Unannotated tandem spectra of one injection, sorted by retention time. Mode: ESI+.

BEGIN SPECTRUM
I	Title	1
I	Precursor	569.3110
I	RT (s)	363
# 质荷比 相对强度
158.0760 85
163.9834 130
164.9307 180
166.0236 91
170.0562 109
177.0490 100
198.9883 94
204.9232 84
205.9317 89
213.9178 96
222.9424 100
226.9673 103
271.8477 98
274.0579 91
282.1795 85
293.1973 89
307.1548 93
316.9833 91
325.2006 107
334.1371 100
339.1590 96
343.6619 98
350.9113 109
360.8900 87
363.0418 98
366.9725 141
370.0846 98
382.9377 93
388.9516 109
474.1444 114
485.1935 123
488.2985 94
494.2376 103
498.8309 119
529.0887 98
569.3118 999
END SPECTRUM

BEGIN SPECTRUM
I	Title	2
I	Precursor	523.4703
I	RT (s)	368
# 质荷比 相对强度
53.9123 694
123.1167 957
125.1320 683
130.0627 778
152.9205 568
168.1667 589
186.0899 725
187.1082 683
198.9940 579
207.2090 568
211.1448 579
235.1801 683
256.2285 725
259.1233 579
267.9618 568
270.2069 558
276.9649 568
281.1356 620
284.2245 620
284.9715 862
295.1414 757
321.0880 568
328.0930 568
331.1353 589
349.1748 620
372.9488 641
378.1414 568
404.9953 599
405.0593 599
406.7092 589
482.9591 579
483.2475 683
505.1333 757
520.3104 579
520.4121 568
523.4752 999
END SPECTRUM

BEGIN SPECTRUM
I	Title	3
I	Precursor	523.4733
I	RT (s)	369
# 质荷比 相对强度
99.0445 491
124.1135 450
133.0425 483
133.0831 999
136.0631 491
146.9309 418
167.1089 418
179.1437 434
189.0574 475
205.0458 426
207.0545 475
235.1252 418
239.1474 418
241.1343 688
256.9074 475
258.9250 524
263.1773 418
270.1431 475
285.1897 483
307.2388 483
310.8626 483
317.0190 450
340.9738 491
366.1774 418
395.0522 467
400.0540 500
414.9688 467
420.2578 426
430.3999 475
437.7177 639
441.2723 459
479.2270 500
479.3445 442
518.2449 524
521.3539 532
523.4679 631
END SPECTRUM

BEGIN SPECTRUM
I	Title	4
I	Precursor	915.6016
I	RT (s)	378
# 质荷比 相对强度
111.1125 87
163.0023 62
173.0869 117
177.0425 63
226.9553 74
250.9081 63
270.9798 65
286.9039 70
290.9314 74
291.0738 64
335.1367 62
339.8328 74
346.3017 62
354.9893 63
357.9843 69
358.9327 70
359.2137 69
427.0121 62
463.2780 69
470.8647 64
474.9281 62
498.1429 72
549.0859 63
559.1085 81
574.9700 75
595.2216 66
599.2585 82
630.1373 64
659.1915 63
659.9675 64
665.0635 64
775.7653 69
778.7579 65
824.9379 68
874.9450 70
915.6062 999
END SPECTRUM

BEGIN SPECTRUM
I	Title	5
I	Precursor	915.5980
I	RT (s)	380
# 质荷比 相对强度
99.0820 102
148.9350 57
148.9787 60
158.9620 82
193.0466 65
202.9333 64
238.8491 67
251.1285 67
251.1978 84
261.1718 69
284.8101 58
362.9320 64
363.2274 57
368.8330 55
403.8316 65
428.1137 75
447.2254 54
467.8072 70
473.0802 57
510.3330 89
523.4614 58
535.2516 78
538.8171 60
548.0896 63
550.8714 59
618.1295 59
619.7615 79
640.3025 60
723.4554 58
737.6285 60
753.5440 83
767.3616 59
831.3620 73
886.1347 65
913.6115 75
915.5984 999
END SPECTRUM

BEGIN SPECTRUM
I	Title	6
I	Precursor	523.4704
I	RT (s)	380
# 质荷比 相对强度
95.0809 246
109.1021 404
129.1258 274
133.0929 265
135.0008 274
137.1503 302
151.1508 316
156.9510 316
158.0872 260
159.0924 307
167.1808 270
172.0936 479
189.0491 270
208.0969 288
225.2127 465
243.2247 311
268.1178 325
275.1582 256
281.1421 256
283.1810 270
285.1022 256
289.1779 474
293.1736 530
304.0691 288
309.1894 270
321.2446 270
323.0177 288
326.1585 311
337.2399 251
342.6678 316
347.1236 270
362.2357 279
370.2394 256
437.1977 311
481.9633 265
523.4684 999
END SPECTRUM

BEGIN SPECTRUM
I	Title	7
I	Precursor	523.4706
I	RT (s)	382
# 质荷比 相对强度
97.1015 437
97.9909 476
110.1321 468
111.1159 460
123.1189 999
125.1342 531
151.1460 484
158.0886 445
159.0824 406
170.0770 460
172.1181 531
177.0506 398
187.1136 460
213.0235 429
222.9871 453
237.9684 484
244.9988 398
249.1199 507
255.0976 648
256.2292 507
291.1521 421
293.2656 437
295.1613 468
307.0227 398
313.2256 507
314.1445 414
319.2100 500
335.2170 460
337.2035 445
396.0049 429
397.7869 398
408.2821 523
410.0392 414
441.8943 523
473.4741 406
523.4709 687
END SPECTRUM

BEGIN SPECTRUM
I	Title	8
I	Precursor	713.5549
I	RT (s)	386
# 质荷比 相对强度
109.1001 83
123.1143 185
137.1298 131
184.9795 100
195.0017 999
199.1816 86
211.1530 94
213.0231 91
225.2180 95
269.1340 79
283.0748 85
299.2637 147
310.8935 92
312.2935 121
315.1911 110
324.8419 88
325.2734 116
327.2890 298
333.2505 94
369.2591 320
370.2679 162
396.0121 92
403.4279 104
424.9235 86
436.9603 79
439.2153 83
447.1242 82
458.1705 79
460.9446 82
523.4679 354
524.4713 330
525.4694 82
525.5050 88
543.4315 92
545.4464 128
587.4099 85
END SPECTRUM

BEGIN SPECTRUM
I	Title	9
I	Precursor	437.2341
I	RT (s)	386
# 质荷比 相对强度
91.0558 84
101.9396 79
119.0894 79
130.0843 133
133.9794 98
134.0645 99
141.9663 69
149.0975 82
158.9568 67
163.8993 79
172.0896 78
187.0290 72
190.1683 104
217.1013 72
221.0526 78
226.0994 69
226.9102 78
235.0638 79
268.8177 79
272.1622 78
299.1116 75
310.3505 101
319.2273 87
323.0280 82
345.1667 79
368.0086 69
372.0427 110
373.1669 69
380.9716 66
389.2257 72
389.3355 66
391.1969 75
397.6911 72
399.1671 64
412.8610 75
437.2345 999
END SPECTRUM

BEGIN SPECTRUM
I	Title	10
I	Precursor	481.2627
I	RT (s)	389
# 质荷比 相对强度
109.1018 81
112.9916 60
119.0786 53
130.0829 72
134.0715 71
141.0088 70
141.1268 53
158.0860 77
172.1206 71
182.0605 93
194.9764 67
234.0502 55
237.1869 57
240.9211 68
240.9982 57
249.1761 56
254.0950 73
263.1938 65
265.1445 58
280.1662 66
286.1065 57
287.1565 67
294.1988 73
337.1849 58
355.1616 53
364.0082 68
391.2758 53
391.3505 57
401.2233 53
405.1788 56
416.2448 55
424.3749 57
462.2945 67
478.3174 125
479.2699 70
481.2628 999
END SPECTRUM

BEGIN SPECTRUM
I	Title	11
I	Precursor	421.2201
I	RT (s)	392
# 质荷比 相对强度
95.0866 110
109.1018 107
111.1146 73
146.9765 81
152.9916 80
158.9645 83
161.0161 83
162.9084 91
165.1283 112
173.0528 73
184.8877 137
192.1362 92
203.0408 92
209.1476 89
234.1384 83
235.1676 73
239.0580 76
248.9471 76
263.1511 73
263.2672 81
280.1262 75
280.1994 73
291.2328 76
299.1791 107
305.1687 86
331.2216 92
349.1992 76
361.1656 96
363.1591 81
363.2501 94
373.2670 83
374.2277 80
375.1897 107
405.3709 112
419.2789 80
421.2202 999
END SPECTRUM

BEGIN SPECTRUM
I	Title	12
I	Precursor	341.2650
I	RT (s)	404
# 质荷比 相对强度
93.0686 110
108.0869 75
109.1040 145
113.1037 90
123.1167 92
137.1317 97
142.9012 90
148.1187 75
158.9721 119
159.0724 93
163.0760 86
165.0569 84
165.1617 130
169.0468 117
171.0324 114
177.1193 99
181.1205 92
185.1285 123
188.9726 108
191.1897 77
213.0815 106
221.1860 117
236.1382 101
258.1546 82
264.1423 128
268.2123 97
273.1834 103
275.2737 88
285.0285 97
299.2771 110
301.1493 176
303.2760 75
307.2840 90
326.3022 86
339.1738 79
341.2653 999
END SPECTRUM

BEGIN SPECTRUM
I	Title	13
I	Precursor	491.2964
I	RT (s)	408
# 质荷比 相对强度
113.0570 67
114.9289 82
139.0376 85
150.9821 69
165.0644 67
170.0535 67
184.8919 83
192.9913 94
207.0571 72
217.0867 67
217.1160 89
228.1876 70
240.0825 67
243.0887 69
251.1190 81
251.1505 78
265.2221 66
272.1163 67
287.1530 66
288.1610 103
292.2313 101
296.2924 85
301.1435 70
313.2710 82
321.2371 83
324.2798 81
339.1844 69
366.1451 72
372.4493 75
391.2010 103
397.3187 88
419.3928 69
450.2317 82
489.3535 83
489.4761 79
491.2964 999
END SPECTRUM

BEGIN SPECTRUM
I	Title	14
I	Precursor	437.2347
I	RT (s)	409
# 质荷比 相对强度
107.0868 59
109.1038 45
113.0634 53
120.0872 69
122.1040 51
131.0846 62
131.8641 56
137.0977 53
151.1458 48
173.1077 59
199.0218 47
216.0074 75
249.1557 66
249.2168 49
253.1991 46
257.1683 68
270.3159 47
280.2326 44
288.1914 46
295.1473 54
298.0812 77
300.2404 45
303.0991 62
304.2283 57
349.2709 47
389.2472 66
391.2403 52
391.7122 46
393.2757 50
396.0360 53
405.3468 51
422.3665 46
434.3258 59
435.2169 95
435.3272 73
437.2327 999
END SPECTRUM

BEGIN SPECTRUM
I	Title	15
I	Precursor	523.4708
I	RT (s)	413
# 质荷比 相对强度
87.0382 390
109.0992 551
123.1144 468
135.1140 273
136.9758 327
137.1300 590
151.1474 297
172.0918 536
173.0843 327
196.0243 288
198.1424 263
207.2146 409
208.2173 273
224.0539 278
254.1650 312
259.0912 283
277.9316 268
297.9682 312
298.9745 268
325.1326 292
339.0163 356
366.2190 283
372.1927 263
382.0243 268
411.2878 268
433.2663 278
439.4491 312
439.8284 336
442.7849 292
450.4008 273
474.8936 331
475.2896 346
475.3313 429
477.3312 307
478.3524 307
523.4691 999
END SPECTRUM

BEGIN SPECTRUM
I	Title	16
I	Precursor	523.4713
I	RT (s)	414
# 质荷比 相对强度
50.9944 219
95.0828 342
109.0993 333
111.1189 182
112.1206 173
123.1137 197
135.1255 247
137.1311 305
151.1471 173
171.0791 157
172.0972 250
178.1340 160
199.0837 163
207.1431 148
270.9865 200
295.2125 148
315.2305 151
315.9933 216
316.1382 170
327.9919 173
329.2532 154
350.6657 182
377.0172 244
433.9617 163
437.1852 188
437.2268 160
443.7894 179
443.8187 163
467.7946 151
477.8265 210
482.2790 163
485.3645 173
521.1357 173
521.3223 240
521.3898 185
523.4666 999
END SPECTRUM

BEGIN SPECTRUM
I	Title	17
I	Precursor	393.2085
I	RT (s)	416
# 质荷比 相对强度
95.0847 77
100.0419 113
109.1010 152
125.1563 90
134.0975 104
135.1370 68
141.1268 68
157.0953 71
163.0276 83
184.8849 78
185.1256 74
191.1043 68
195.0763 70
199.1564 73
213.1161 90
223.1501 84
241.0722 83
248.1798 73
254.0951 71
255.2545 76
277.8386 84
292.2687 73
311.2232 95
315.0891 80
321.1624 80
322.2520 133
323.2640 81
324.2685 78
329.3864 73
333.1889 73
349.2449 81
355.2252 98
378.7557 85
379.4021 88
391.2764 191
393.2098 999
END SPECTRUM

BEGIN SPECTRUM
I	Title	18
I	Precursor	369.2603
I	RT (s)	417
# 质荷比 相对强度
95.0847 91
99.0780 98
109.1018 212
121.1023 86
124.1199 87
134.1060 114
136.0629 93
139.1173 123
159.0948 102
163.1571 134
179.1461 84
184.8900 136
184.9390 78
190.8956 100
197.1530 77
205.1537 95
218.1953 139
226.1683 87
241.2019 86
249.2169 77
254.0983 86
267.1888 145
279.2685 84
282.1427 78
301.1642 96
305.3181 109
307.1979 84
311.2899 87
314.3098 93
320.1479 100
322.1927 78
326.0901 78
327.2276 118
349.2115 84
357.3414 95
369.2632 999
END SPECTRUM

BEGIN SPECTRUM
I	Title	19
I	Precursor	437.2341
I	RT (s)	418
# 质荷比 相对强度
135.1231 52
144.1823 59
148.9689 56
153.8682 51
160.1146 46
172.0945 83
172.1127 84
173.1365 49
182.1571 55
182.8983 45
184.8879 62
187.0318 46
187.0699 50
190.0013 66
194.0836 57
195.0985 59
243.2995 64
248.1824 73
253.1454 57
254.0983 49
277.2161 58
278.7273 69
287.1834 58
313.1725 57
327.2326 46
347.3271 70
357.3000 48
358.2024 61
379.0886 47
391.2472 50
392.3539 51
393.1457 50
410.2643 83
434.3135 57
435.4120 57
437.2328 999
END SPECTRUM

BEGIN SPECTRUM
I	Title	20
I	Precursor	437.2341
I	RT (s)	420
# 质荷比 相对强度
123.1166 68
125.0985 73
149.0230 78
172.0893 78
177.1642 61
184.0643 63
184.8877 184
185.8973 75
186.8851 64
188.9998 68
197.1921 73
199.1734 66
219.1772 57
238.0602 80
238.1891 66
251.7464 89
252.8641 63
262.2201 59
263.2415 71
265.1187 60
268.2447 71
271.3072 78
284.8135 63
296.1079 63
304.1280 64
317.0895 61
329.2422 70
338.1420 73
346.7828 73
389.2632 67
393.1577 70
394.1870 63
401.1358 74
404.9869 78
434.3344 66
437.2353 999
END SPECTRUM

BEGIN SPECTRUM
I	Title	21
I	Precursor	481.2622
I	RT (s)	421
# 质荷比 相对强度
105.0763 78
113.0804 63
131.0893 76
150.0481 80
158.0710 105
158.9595 62
162.9947 72
172.1090 85
184.8893 74
195.1375 72
201.1279 87
211.1128 76
213.1133 65
223.0166 74
226.9733 65
227.0841 76
233.1996 92
254.0920 77
263.1899 67
276.8952 77
282.8243 63
285.8007 66
326.1692 70
335.2096 63
347.7904 78
383.2529 89
387.3499 66
401.3469 69
433.1504 69
435.3333 62
437.7713 74
441.2970 62
461.0645 62
479.2483 67
479.2918 63
481.2603 999
END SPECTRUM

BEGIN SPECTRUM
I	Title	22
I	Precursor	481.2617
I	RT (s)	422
# 质荷比 相对强度
139.0658 55
141.1292 59
154.0457 58
160.1773 57
172.0943 63
182.8446 65
213.1161 59
245.0545 77
249.1478 53
252.8766 58
254.1014 59
255.1069 53
255.1291 88
273.2226 53
284.8184 73
286.0728 54
291.2773 58
302.3141 55
305.2798 78
343.2184 104
348.3503 57
352.8054 58
356.3087 75
363.4054 56
378.3729 62
389.3632 62
398.1672 69
401.2219 62
411.1868 61
414.8873 63
432.3149 59
433.2246 54
437.3470 78
463.4235 54
478.2390 63
481.2596 999
END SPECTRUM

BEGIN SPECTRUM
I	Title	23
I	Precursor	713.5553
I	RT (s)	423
# 质荷比 相对强度
70.0453 46
99.0464 45
109.0294 150
109.1018 66
111.1146 49
120.0284 49
127.0363 75
137.1318 45
139.1478 47
145.0477 64
159.0611 50
162.9109 45
176.9922 91
182.9628 52
195.0029 999
201.0751 130
205.1510 67
225.2216 202
243.2289 47
261.1653 47
273.1404 47
299.2572 70
325.2679 50
327.2890 249
327.3607 51
328.2941 99
345.1854 50
347.2974 51
369.2602 235
387.2686 67
397.1920 50
523.4704 201
524.4753 78
545.4635 68
563.4592 55
711.4194 58
END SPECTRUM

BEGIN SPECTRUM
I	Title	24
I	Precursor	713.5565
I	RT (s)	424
# 质荷比 相对强度
69.0590 82
95.0860 329
103.0385 88
103.0748 82
111.1140 112
123.1142 100
123.1408 80
127.0454 94
135.1196 94
137.1310 79
145.0477 174
151.1465 108
158.0810 78
159.0617 78
176.9909 79
195.0034 999
207.9764 79
225.2235 92
243.2274 82
271.2646 98
299.2554 149
327.2870 505
353.2499 91
355.2846 154
369.2615 417
370.2757 120
371.2645 106
399.7635 87
409.2705 92
454.3283 91
493.2482 91
501.8812 94
523.4678 360
524.4795 246
575.4946 121
713.5550 116
END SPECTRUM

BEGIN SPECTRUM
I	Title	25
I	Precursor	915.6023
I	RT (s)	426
# 质荷比 相对强度
158.9621 34
209.2138 27
225.2248 24
270.2018 23
315.0576 24
320.8671 27
330.2350 26
389.2772 23
404.9711 30
411.7960 24
427.3081 26
447.7050 25
465.1757 22
520.2376 32
548.3226 30
571.3251 28
574.7416 26
640.7255 24
641.2488 24
665.8638 26
682.5660 28
689.1253 33
689.1827 24
706.4478 24
712.4625 31
731.6808 25
753.5403 61
754.5467 24
756.5526 31
767.5988 25
770.1508 25
770.8737 26
791.7482 23
793.0912 27
880.9356 26
915.6014 999
END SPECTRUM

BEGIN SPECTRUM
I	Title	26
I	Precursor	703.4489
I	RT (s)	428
# 质荷比 相对强度
97.1034 70
105.0682 83
111.1167 98
133.0997 68
145.0477 70
177.1059 87
179.0290 61
184.9769 69
185.9162 66
195.0023 999
196.0113 80
196.8182 65
200.9559 80
218.9153 61
226.9438 106
227.1349 75
262.0269 94
264.1711 87
281.9057 61
310.9533 61
345.2002 83
346.7818 64
369.2582 115
371.9509 70
389.6732 80
421.2888 62
432.8358 72
448.7062 72
509.2467 80
509.4683 125
510.4526 155
532.4376 94
535.4800 94
569.3109 83
578.4738 62
703.4568 127
END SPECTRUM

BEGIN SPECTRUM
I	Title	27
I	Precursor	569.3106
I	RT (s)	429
# 质荷比 相对强度
123.9318 95
137.1362 96
152.0685 77
182.8983 91
184.8893 59
196.1133 58
226.9552 64
232.0565 83
239.1195 93
246.0606 103
252.0681 64
269.1407 88
273.1371 69
284.3004 75
286.8197 77
287.1564 67
301.2057 69
321.0840 72
324.8068 79
327.2829 96
338.1236 61
375.2859 77
385.2439 72
387.2597 77
429.3401 109
433.2454 138
440.1575 85
477.4308 99
479.1611 106
485.1321 63
502.3220 79
502.4779 93
525.4279 91
549.4073 74
567.2904 128
569.3176 999
END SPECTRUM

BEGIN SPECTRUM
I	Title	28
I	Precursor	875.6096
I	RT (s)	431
# 质荷比 相对强度
84.9497 123
97.1034 119
127.0385 224
128.0404 188
137.1316 125
145.0477 133
155.0714 123
183.0641 375
201.0739 216
202.0705 125
299.2548 482
311.2513 123
318.2728 127
325.2646 303
327.2890 860
328.2967 129
345.3073 125
353.2574 159
356.2870 194
369.2621 999
369.3084 246
370.2669 145
371.2612 170
387.2711 307
411.3090 137
435.3086 168
454.3258 172
473.3223 121
493.2393 123
549.3514 127
550.6428 127
551.5043 188
551.6835 133
704.4568 135
739.4509 147
875.6139 184
END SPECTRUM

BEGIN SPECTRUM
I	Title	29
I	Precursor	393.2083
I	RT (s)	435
# 质荷比 相对强度
53.9473 114
72.9886 81
109.1015 95
115.9669 122
121.0322 81
126.9819 94
127.0738 92
133.1033 106
137.1315 80
140.9827 103
149.0258 111
151.1482 103
152.1003 111
153.1268 92
155.0366 92
156.9798 89
157.0130 123
167.0367 106
173.0972 87
173.9272 80
191.9736 109
197.0775 80
198.1841 89
209.1216 84
213.0812 84
238.1735 80
246.9562 80
254.0981 92
257.9275 97
263.7834 100
282.1024 80
291.2635 89
317.9323 94
347.2560 100
391.3581 91
393.2059 999
END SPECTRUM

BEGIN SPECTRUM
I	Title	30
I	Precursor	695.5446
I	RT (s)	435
# 质荷比 相对强度
95.0853 138
111.1167 81
123.1135 93
158.9644 67
162.0114 86
165.1637 74
177.0503 70
217.2156 77
225.2144 172
261.0720 73
266.7424 89
285.8172 68
299.2598 249
300.2644 131
311.2546 82
311.2932 86
351.2653 73
355.2832 127
407.2739 92
432.3849 79
442.2449 71
443.8223 74
446.7122 71
498.8127 78
509.4431 137
510.4353 73
521.4391 89
523.1927 74
523.3320 97
523.4702 999
523.5397 99
524.4708 502
525.2988 67
525.4756 94
646.4785 82
695.5367 79
END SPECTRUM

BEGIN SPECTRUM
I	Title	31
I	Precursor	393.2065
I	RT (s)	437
# 质荷比 相对强度
95.0826 100
100.0777 100
106.0606 90
107.9792 91
112.0826 95
119.8868 120
122.0930 79
134.0967 107
139.1102 98
140.9945 84
146.0956 84
149.0301 145
149.1120 86
150.0187 91
158.9969 90
159.1047 86
159.1248 81
164.9187 81
167.0058 95
174.9898 215
178.0037 98
184.9929 100
203.1115 81
207.0998 81
224.1905 91
239.2022 81
251.0401 97
252.8764 81
254.8623 98
314.1827 84
323.1602 86
323.2531 81
361.3957 84
363.2838 88
391.2872 183
393.2087 999
END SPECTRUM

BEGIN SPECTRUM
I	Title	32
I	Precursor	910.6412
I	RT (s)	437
# 质荷比 相对强度
97.0308 144
111.1155 129
127.0388 223
127.0625 197
129.0623 163
137.1315 530
138.1342 126
145.0486 427
151.1506 134
165.1665 160
205.0453 134
207.2200 147
225.2212 341
226.9431 144
294.9525 152
327.2860 168
334.2490 155
345.2917 144
352.2564 142
360.9613 155
369.2609 648
370.2646 286
386.2899 131
386.3289 129
387.2733 999
387.6702 129
388.2793 296
390.7723 152
397.2891 129
508.6857 131
513.3005 131
529.1154 131
549.4348 139
568.8514 155
579.3246 139
881.6010 150
END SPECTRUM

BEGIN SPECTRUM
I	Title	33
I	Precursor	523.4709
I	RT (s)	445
# 质荷比 相对强度
95.0859 317
110.1050 301
121.1024 408
123.1189 398
132.9760 349
137.1317 301
144.9952 344
149.0468 387
154.9997 328
162.9974 306
168.0585 328
174.9909 306
184.8877 285
198.9856 338
207.2061 408
209.0357 295
216.0924 317
216.8997 295
231.0525 285
232.0053 338
245.8770 322
249.1231 317
256.2292 290
264.8341 311
269.8687 290
327.2330 290
332.7396 398
344.8277 301
375.7255 290
383.2182 285
441.8195 317
456.7938 306
481.0999 311
481.2700 328
484.1349 349
523.4708 999
END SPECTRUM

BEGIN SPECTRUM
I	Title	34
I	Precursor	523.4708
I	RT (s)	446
# 质荷比 相对强度
96.0875 209
109.0997 439
118.0807 237
123.1209 209
139.9862 202
148.9786 191
165.1666 212
167.0676 185
172.0971 473
178.9253 205
219.1418 164
225.2228 320
229.0172 174
238.9105 240
240.2427 167
268.0851 185
273.9360 160
282.9312 160
284.8168 167
285.0215 202
290.0098 205
305.0923 240
307.0363 209
319.2523 216
320.8241 178
333.7589 164
360.7954 171
364.3116 164
378.1951 167
381.3366 198
463.1539 188
474.2871 202
475.3570 191
497.5840 244
521.4031 178
523.4720 999
END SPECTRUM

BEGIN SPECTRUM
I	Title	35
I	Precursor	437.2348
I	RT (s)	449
# 质荷比 相对强度
119.0869 115
153.0184 87
153.9984 90
158.0780 87
162.0995 92
172.9294 85
173.0235 90
177.0075 87
178.0563 105
179.1402 80
181.0475 78
185.0358 87
187.0203 82
198.8726 95
199.1306 105
226.0719 87
230.0283 88
233.8913 78
257.0815 115
257.1516 92
293.1554 88
296.3702 113
313.1767 85
323.9138 117
324.6584 85
352.3153 107
363.2830 80
367.8076 193
369.1869 83
387.2155 95
391.2116 93
403.9420 100
421.8425 143
432.2143 83
432.9378 87
437.2340 999
END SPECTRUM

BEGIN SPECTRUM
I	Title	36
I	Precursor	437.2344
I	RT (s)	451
# 质荷比 相对强度
82.0110 84
97.9670 78
120.9906 99
125.0249 84
146.9112 67
158.9617 82
159.0394 107
171.0241 75
184.8847 90
185.0901 76
216.9371 97
220.8397 67
226.0544 73
226.9429 75
237.0579 65
239.0023 87
241.2262 76
249.1192 99
252.1939 78
256.8875 87
279.8331 96
282.9007 65
299.1697 72
303.7981 81
324.9706 73
330.1512 94
331.1451 90
333.1739 75
333.3154 76
334.7759 69
338.9424 69
355.8131 85
369.2066 67
394.7785 73
420.3910 67
437.2346 999
END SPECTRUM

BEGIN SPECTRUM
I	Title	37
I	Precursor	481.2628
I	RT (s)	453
# 质荷比 相对强度
108.0599 93
130.0829 54
162.9007 78
172.1034 92
173.0946 61
184.8849 78
186.1140 54
196.0909 83
203.1682 52
217.0808 55
239.9130 64
242.8531 86
242.9306 69
247.0406 67
254.0966 72
283.7408 78
284.8233 69
286.0357 78
293.2107 69
298.8263 57
299.0669 67
301.7992 74
315.1701 81
320.8809 62
324.8491 59
357.2209 67
360.6895 83
360.8594 59
374.0160 58
378.1485 55
389.1277 85
421.3580 61
432.2279 89
435.2209 67
443.4957 81
481.2622 999
END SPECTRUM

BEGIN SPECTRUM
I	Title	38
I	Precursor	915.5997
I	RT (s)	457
# 质荷比 相对强度
111.1187 44
140.0708 43
153.0530 50
158.0759 44
226.9537 51
247.1249 49
250.1464 43
301.2089 47
302.9847 51
328.2975 54
342.9430 41
362.9164 46
369.9024 44
372.9326 50
374.9545 52
387.0443 43
401.7487 39
488.8779 44
494.9974 71
514.7246 40
558.6475 42
617.3039 40
635.7628 40
640.6842 44
660.7586 49
683.7339 56
704.6303 43
714.6650 47
736.8452 51
753.5308 68
753.5524 46
840.1996 49
840.8738 45
871.1970 44
910.7708 41
915.6000 999
END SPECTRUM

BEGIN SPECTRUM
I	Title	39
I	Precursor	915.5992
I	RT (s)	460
# 质荷比 相对强度
125.8288 71
164.9138 50
172.0840 48
175.0327 60
181.9452 61
199.0891 57
204.0731 59
225.2186 50
226.0756 55
245.8424 45
252.1343 46
277.0704 48
297.1485 46
316.9973 57
383.1904 45
404.8787 72
438.8864 64
464.0398 51
494.7191 56
501.7295 60
535.4630 48
571.3008 64
616.6821 70
622.6943 53
623.2153 62
623.3890 57
672.7801 53
673.0998 67
699.8425 48
719.4240 46
754.3118 64
754.9944 59
761.4916 51
822.4616 70
832.0381 46
915.6012 999
END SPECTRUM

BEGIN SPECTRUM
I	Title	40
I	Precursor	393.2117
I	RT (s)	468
# 质荷比 相对强度
71.0069 129
94.9549 138
109.1060 136
144.0655 115
152.9400 112
154.9872 159
157.0157 119
168.0042 148
174.9873 131
188.9233 112
195.0736 121
208.8890 117
212.0959 153
218.0750 131
220.9760 168
226.9463 127
236.9329 121
243.1136 127
252.0776 125
256.0635 117
260.9245 117
269.0462 148
273.8375 112
289.8272 144
301.0850 142
301.2126 123
303.1892 119
305.1167 125
307.1339 163
311.0683 131
327.1572 178
329.1722 197
330.1807 123
391.1693 119
391.3388 127
393.2087 999
END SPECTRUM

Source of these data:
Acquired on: maXis
Study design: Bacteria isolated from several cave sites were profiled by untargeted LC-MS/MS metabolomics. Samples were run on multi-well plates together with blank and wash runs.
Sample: run type: blank
Title: Cave Bacteria Metabolic Profiling
